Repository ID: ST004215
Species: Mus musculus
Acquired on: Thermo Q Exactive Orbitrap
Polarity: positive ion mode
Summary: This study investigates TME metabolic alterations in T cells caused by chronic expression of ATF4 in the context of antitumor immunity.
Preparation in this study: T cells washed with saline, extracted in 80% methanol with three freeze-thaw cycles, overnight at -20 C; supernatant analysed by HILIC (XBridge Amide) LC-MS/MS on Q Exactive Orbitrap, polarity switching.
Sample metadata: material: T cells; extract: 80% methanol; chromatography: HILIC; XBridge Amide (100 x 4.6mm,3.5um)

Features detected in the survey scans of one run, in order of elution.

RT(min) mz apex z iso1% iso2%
11.39 121.9695 2.4e4 - - -
11.42 278.8292 6.7e4 - - -
11.42 252.8051 4.7e4 - - -
11.42 209.0168 4.6e4 - - -
11.42 398.9224 3.2e4 - - -
11.42 142.1225 2.6e4 - - -
11.45 642.9723 1.4e5 - - -
11.45 238.8753 8.8e4 - - -
11.45 136.9502 6.1e4 - - -
11.45 136.9251 5.5e4 - - -
11.45 170.8594 5.2e4 - - -
11.45 234.8395 3.9e4 - - -
11.45 98.0002 3.6e4 - - -
11.47 249.9985 2.1e5 - - -
11.47 269.9437 1.1e5 - - -
11.47 376.7871 1.0e5 - - -
11.47 136.9221 1.0e5 - - -
11.47 680.9271 9.5e4 - - -
11.47 109.9166 9.5e4 - - -
11.47 79.9869 9.1e4 - - -
11.47 121.0160 7.3e4 - - -
11.47 250.8076 6.9e4 - - -
11.47 703.0719 6.8e4 - - -
11.47 174.8956 5.8e4 - - -
11.47 325.9098 5.3e4 - - -
11.47 310.8283 5.2e4 - - -
11.47 191.9821 5.0e4 - - -
11.47 350.7815 4.3e4 - - -
11.47 136.9830 4.2e4 - - -
11.47 259.1761 4.0e4 - - -
11.47 181.9613 2.9e4 - - -
11.47 210.9402 2.7e4 - - -
11.47 668.7342 2.6e4 - - -
11.47 350.7637 2.4e4 - - -
11.47 174.1314 2.3e4 - - -
11.50 264.9273 3.9e5 - - -
11.50 136.9342 3.9e5 - - -
11.50 136.9322 2.6e5 - - -
11.50 532.8054 2.1e5 - - -
11.50 140.9171 1.4e5 - - -
